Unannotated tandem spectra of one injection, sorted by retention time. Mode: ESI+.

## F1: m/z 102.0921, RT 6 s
mz,intensity
58.065,1
60.045,100
60.081,15
84.079,1
102.089,90

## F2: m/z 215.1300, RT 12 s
mz,intensity
89.033,20
112.919,10
113.947,100
123.075,16
131.077,53
131.958,14
151.105,9
154.927,23
154.971,81
173.085,20
173.122,84
174.003,11
196.938,11
197.114,21

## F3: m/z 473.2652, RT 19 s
mz,intensity
59.062,100
195.059,13
301.132,58
350.878,4
368.854,6
368.915,4
410.870,4
412.878,18
412.966,13
413.239,9
428.890,9
454.923,14

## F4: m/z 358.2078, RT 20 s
mz,intensity
89.057,10
103.036,10
133.085,8
191.089,5
209.137,6
235.109,5
295.171,7
305.103,4
323.130,9
323.159,11
340.117,7
341.082,100
341.127,4
341.172,82

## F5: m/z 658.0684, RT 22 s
mz,intensity
112.896,14
427.944,8
492.796,8
493.965,10
498.717,6
501.883,6
526.258,9
586.098,6
621.979,9
622.210,100
622.243,11
630.162,13
640.241,10
658.073,14

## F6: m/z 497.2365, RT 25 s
mz,intensity
136.940,95
202.968,1
218.943,72
234.917,52
300.947,34
316.921,100
332.894,26
398.924,40
414.899,9
497.236,93

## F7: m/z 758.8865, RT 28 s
mz,intensity
136.939,6
218.944,11
234.919,7
300.946,16
316.921,31
398.923,12
480.925,28
496.900,15
562.931,19
578.905,45
594.882,9
660.746,7
660.910,20
758.882,100

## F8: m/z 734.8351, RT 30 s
mz,intensity
276.900,20
292.876,53
294.864,13
374.877,11
456.884,23
472.849,24
538.723,17
554.765,15
554.855,15
636.873,14
652.832,13
674.696,12
674.829,16
734.841,100

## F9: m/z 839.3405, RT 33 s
mz,intensity
425.135,46
451.726,1
453.166,100
839.339,13

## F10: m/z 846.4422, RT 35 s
mz,intensity
119.086,12
135.080,4
281.138,9
295.119,3
397.199,3
413.893,1
415.211,100
432.238,55
846.438,23

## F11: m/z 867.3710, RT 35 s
mz,intensity
451.729,3
453.166,100
454.057,2
454.251,1
454.394,3
454.882,16
867.369,14

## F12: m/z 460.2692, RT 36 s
mz,intensity
107.087,1
117.072,1
119.085,26
129.057,1
133.064,1
135.079,6
147.068,1
281.137,5
295.117,1
309.135,1
415.208,42
443.207,11
460.267,100

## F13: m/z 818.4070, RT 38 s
mz,intensity
105.070,1
119.085,10
135.079,2
267.124,2
281.137,5
295.118,2
387.179,26
397.202,1
404.205,15
415.210,100
432.237,53
818.407,34

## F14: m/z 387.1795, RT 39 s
mz,intensity
105.070,97
119.048,4
121.064,20
129.055,4
133.063,3
147.063,4
175.015,28
231.079,5
267.123,10
275.069,7
281.101,5
331.129,100
369.170,4
369.200,3

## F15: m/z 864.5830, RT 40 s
mz,intensity
415.209,100
416.212,19
417.218,28
432.238,81
433.241,28
437.231,20
438.189,22
449.161,20
449.235,24
450.169,25
450.254,30
453.162,97
454.174,79
864.595,49

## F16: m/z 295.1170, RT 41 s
mz,intensity
69.034,5
105.071,10
127.038,6
133.064,95
151.074,6
161.095,7
162.099,6
179.143,5
235.163,4
249.221,4
259.205,6
277.109,16
277.217,54
295.118,100

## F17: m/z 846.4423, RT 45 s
mz,intensity
119.086,9
135.081,3
281.139,7
295.116,2
397.201,2
415.211,100
432.238,43
846.442,20

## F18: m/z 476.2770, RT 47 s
mz,intensity
59.062,7
119.085,4
245.225,2
263.231,3
281.245,12
299.257,3
415.207,3
417.215,4
423.353,2
441.202,4
459.223,11
459.297,3
459.365,9
476.278,100

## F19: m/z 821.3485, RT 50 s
mz,intensity
407.181,60
435.162,2
437.192,69
453.166,100
543.175,1

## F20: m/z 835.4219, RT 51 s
mz,intensity
287.145,2
419.185,2
420.190,5
421.216,100
437.190,76
453.170,3
467.191,1

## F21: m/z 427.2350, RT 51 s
mz,intensity
59.063,23
119.084,1
363.327,1
367.237,1
367.261,1
373.312,1
392.296,1
409.297,1
409.334,2
410.318,2
427.234,100

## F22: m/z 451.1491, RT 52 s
mz,intensity
119.084,3
120.090,2
175.020,2
331.125,3
331.150,3
337.122,2
377.100,2
391.173,2
393.153,2
395.106,7
433.148,2
434.175,11
434.202,2
451.156,100

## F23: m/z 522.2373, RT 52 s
mz,intensity
260.993,4
337.024,8
385.167,1
393.085,40
449.149,100
466.171,2
505.215,12
522.241,22

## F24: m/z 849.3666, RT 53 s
mz,intensity
321.143,2
415.203,3
416.215,5
417.215,5
418.216,3
433.240,3
434.241,2
435.158,100
437.192,35
453.167,19
465.218,1
849.372,37

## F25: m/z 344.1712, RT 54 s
mz,intensity
105.035,9
153.068,4
163.075,27
164.079,31
174.998,3
215.027,5
249.216,3
295.224,7
309.208,4
309.242,4
327.007,7
327.078,100
327.194,5
327.239,10

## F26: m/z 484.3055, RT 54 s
mz,intensity
88.113,35
273.253,1
317.250,1
389.331,3
395.330,2
403.359,8
413.342,13
431.350,15
431.380,2
435.308,2
449.363,15
467.371,11
467.396,1
484.303,100

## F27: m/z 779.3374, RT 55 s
mz,intensity
365.134,70
381.104,3
436.164,2
437.191,100
453.164,1
779.340,35

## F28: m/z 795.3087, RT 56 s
mz,intensity
381.109,16
435.176,1
437.189,2
453.165,100

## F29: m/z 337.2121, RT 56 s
mz,intensity
59.063,51
133.062,3
189.143,1
223.165,2
235.139,1
263.199,1
277.174,1
279.094,5
291.265,2
301.249,1
305.211,1
319.245,3
319.266,2
337.217,100

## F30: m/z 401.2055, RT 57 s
mz,intensity
59.063,62
88.113,14
89.116,5
119.083,2
133.068,3
134.069,2
188.107,1
233.118,2
234.123,3
319.115,2
341.094,2
352.259,2
384.197,1
401.209,100

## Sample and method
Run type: pooled QC
Method: positive mode
Dataset: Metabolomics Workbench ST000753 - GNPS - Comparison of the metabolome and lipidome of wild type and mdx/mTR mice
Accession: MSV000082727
